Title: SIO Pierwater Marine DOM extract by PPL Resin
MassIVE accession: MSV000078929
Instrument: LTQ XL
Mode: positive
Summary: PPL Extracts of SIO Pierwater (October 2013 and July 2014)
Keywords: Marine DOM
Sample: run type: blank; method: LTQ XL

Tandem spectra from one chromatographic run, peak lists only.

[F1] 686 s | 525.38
ProductMz;norm. int. [%]
519.0389;4
509.2579;6
508.4600;6
507.2951;50
497.1447;4
494.3221;16
493.2736;100
489.3331;13
487.5722;4
482.4402;6
481.1623;33
467.0168;10
465.1094;31
463.2524;12
451.2820;9
449.1987;18
439.4811;3
437.4033;7
428.2845;4
423.3006;6
422.1147;4
419.0818;5
418.0023;4
413.2211;4
405.4304;5
397.3339;20
393.2807;7
381.2084;6
379.2300;5
377.3204;4
363.2259;4
361.3086;6
311.0910;8
308.9255;3
267.0504;3
247.2475;3

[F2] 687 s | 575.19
ProductMz;norm. int. [%]
566.4126;8
559.4483;17
558.5009;6
557.3857;71
556.3603;10
546.9977;11
544.2097;11
543.3697;100
542.4103;37
539.4130;24
531.0690;60
525.0106;10
517.5247;11
516.7714;9
515.4404;14
513.3569;24
512.7383;9
511.2089;11
500.8650;10
499.3874;25
487.1111;10
485.4081;7
475.3004;6
471.2941;7
467.2722;6
455.2817;13
448.4208;6
447.3561;27
445.3557;7
443.3610;6
411.2239;6
399.2990;6
373.3884;7
363.2972;9
361.2698;8
319.3902;7

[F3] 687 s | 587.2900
ProductMz;norm. int. [%]
571.9291;5
571.3039;6
570.3541;61
569.2837;71
565.8246;11
562.3282;15
557.4037;12
556.3533;17
555.2632;100
551.2242;19
548.6840;8
545.3824;7
543.3618;58
542.6522;21
541.3542;15
537.2050;11
528.8550;54
527.1594;37
525.5556;15
523.5016;6
513.4308;10
511.1583;41
505.1942;6
499.4691;5
491.9012;5
485.3789;12
483.2186;9
481.1242;6
475.5266;27
459.3701;17
457.5526;12
441.4616;8
413.3492;8
397.1373;6
375.2907;7
362.3679;13

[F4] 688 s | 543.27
ProductMz;norm. int. [%]
534.0181;4
526.9968;4
525.3262;44
524.7034;27
513.4613;6
512.1368;8
511.1993;100
507.1962;11
506.4086;5
505.2656;6
499.3132;46
493.2322;9
485.2497;12
484.5100;5
483.3076;18
482.2247;8
481.3170;18
478.9503;6
469.3151;9
467.1289;36
466.5247;5
463.3995;4
461.3600;5
455.3039;8
451.5519;4
438.3064;4
435.6824;4
431.4524;5
422.9476;6
415.3420;16
413.3926;4
411.4780;7
397.2951;7
313.1611;4
301.1611;4
299.1530;5

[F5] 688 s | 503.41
ProductMz;norm. int. [%]
494.8299;9
486.4408;19
485.2348;86
477.7586;5
475.1324;7
473.3224;5
472.2143;20
471.2522;100
467.4236;19
459.2654;50
458.3731;8
445.3652;11
444.6515;9
443.3313;21
442.6526;4
441.2459;19
439.2743;4
435.1565;4
429.3536;17
427.0416;20
416.4112;5
415.1390;11
413.2185;4
403.2331;4
401.1906;11
389.2179;7
387.3591;5
385.2837;7
375.2022;21
357.2858;4
345.1941;4
343.3170;6
332.9991;6
291.2064;4
289.2099;5
281.2412;16

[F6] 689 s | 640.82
ProductMz;norm. int. [%]
625.1844;19
624.3708;10
623.3599;55
622.3655;44
610.4720;9
609.4482;100
608.3203;64
605.5809;25
604.4341;20
603.4636;14
602.6282;26
597.4630;43
596.2350;41
582.2498;9
581.3461;15
580.3845;18
579.6536;12
577.5206;14
576.1732;23
568.7988;11
565.3514;19
564.2636;13
563.5472;11
549.3112;9
513.2924;25
512.5326;16
509.4819;11
504.7515;9
490.5801;9
448.9351;9
429.2784;15
427.3342;36
426.3655;9
424.3806;9
414.4406;9
359.3441;10

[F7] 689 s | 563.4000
ProductMz;norm. int. [%]
554.3658;9
547.1733;6
546.2690;27
545.3578;70
533.2341;5
532.2880;22
531.2814;100
527.3395;20
525.2824;7
520.2560;5
519.1924;61
511.6597;8
505.0677;17
503.2935;17
502.3198;5
501.4869;14
500.4193;6
499.1498;7
491.4650;8
489.4032;19
487.0844;27
477.4990;5
475.4999;10
471.2596;5
461.1351;10
449.5139;5
435.2728;20
431.2970;5
419.2172;16
403.4032;6
387.1396;6
361.3501;7
351.1235;12
347.2119;7
336.2272;8
333.3377;5

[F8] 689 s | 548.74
ProductMz;norm. int. [%]
533.5042;7
531.2806;66
530.2752;40
526.3384;9
521.1961;8
519.5511;9
517.3720;100
516.2740;47
513.2608;19
511.2293;7
510.1065;7
505.2313;75
504.1722;42
503.2761;16
491.2278;30
490.3989;22
489.3726;23
488.5591;13
487.3856;15
486.4840;10
485.3466;11
475.3732;20
474.4213;7
473.2384;19
472.2781;7
465.4290;10
463.3438;10
461.2320;7
459.3411;8
457.1248;7
447.3784;12
433.0204;6
421.3613;23
402.3886;8
389.0361;8
347.2550;9

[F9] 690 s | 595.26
ProductMz;norm. int. [%]
586.6888;7
578.7825;22
577.3372;56
576.6299;21
573.4254;7
565.9817;8
563.3568;100
562.6131;26
559.4710;40
558.8392;15
551.6631;22
550.9278;65
536.8716;18
535.3751;17
534.5297;11
533.3605;20
521.2723;29
519.2779;22
509.3799;8
505.4528;6
501.2874;7
499.3820;6
493.4628;12
479.4160;10
477.2509;9
475.4839;11
467.4839;13
465.4329;9
463.1797;9
442.4520;9
437.0443;9
433.3331;9
413.3582;7
405.1854;8
391.2802;7
383.2169;8

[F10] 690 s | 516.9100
ProductMz;norm. int. [%]
507.5369;8
499.2995;68
498.4777;31
489.1292;7
487.3179;9
485.3071;100
484.2841;48
481.3383;14
480.3181;7
473.3091;52
472.4326;25
471.4091;7
459.0883;26
457.4090;16
456.3072;8
455.3810;23
454.5005;7
452.5106;5
449.1240;6
445.2545;7
443.1026;17
441.3257;12
439.6548;5
429.1602;11
427.4833;10
422.0363;6
418.3137;5
415.3349;10
389.1998;27
375.3501;7
369.3635;5
367.2574;5
357.3458;5
343.2516;8
303.1863;6
294.2652;5

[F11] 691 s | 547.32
ProductMz;norm. int. [%]
531.2981;6
530.3000;11
529.3551;44
528.7375;4
517.2377;4
516.2422;4
515.3428;72
511.4205;12
509.3241;6
504.3906;4
503.1059;100
502.4506;6
489.0523;52
488.2310;10
487.1450;16
485.2567;7
484.5769;3
474.2918;5
473.3119;10
472.0676;7
471.0452;18
459.1098;7
457.1727;3
447.5267;3
444.8227;3
443.5117;4
441.2337;4
431.1759;3
429.2817;5
419.3362;21
415.2844;3
414.2977;3
403.4466;6
335.3120;5
333.0616;4
331.1489;3

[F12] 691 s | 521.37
ProductMz;norm. int. [%]
504.4393;12
503.3371;78
492.7094;4
491.3229;12
490.3645;18
489.2714;100
485.3170;18
483.4284;7
478.1563;7
477.1933;50
475.3391;9
463.3245;13
462.4318;6
461.4434;19
460.2446;5
459.3783;43
447.4788;19
445.2377;12
435.3811;4
433.4060;9
427.1550;6
409.1917;6
405.3316;7
404.1627;4
403.2771;6
399.2669;5
393.3182;15
375.2746;15
373.3999;5
362.9742;4
357.2451;4
349.3107;6
321.3636;5
309.2792;6
293.2927;4
283.2911;8
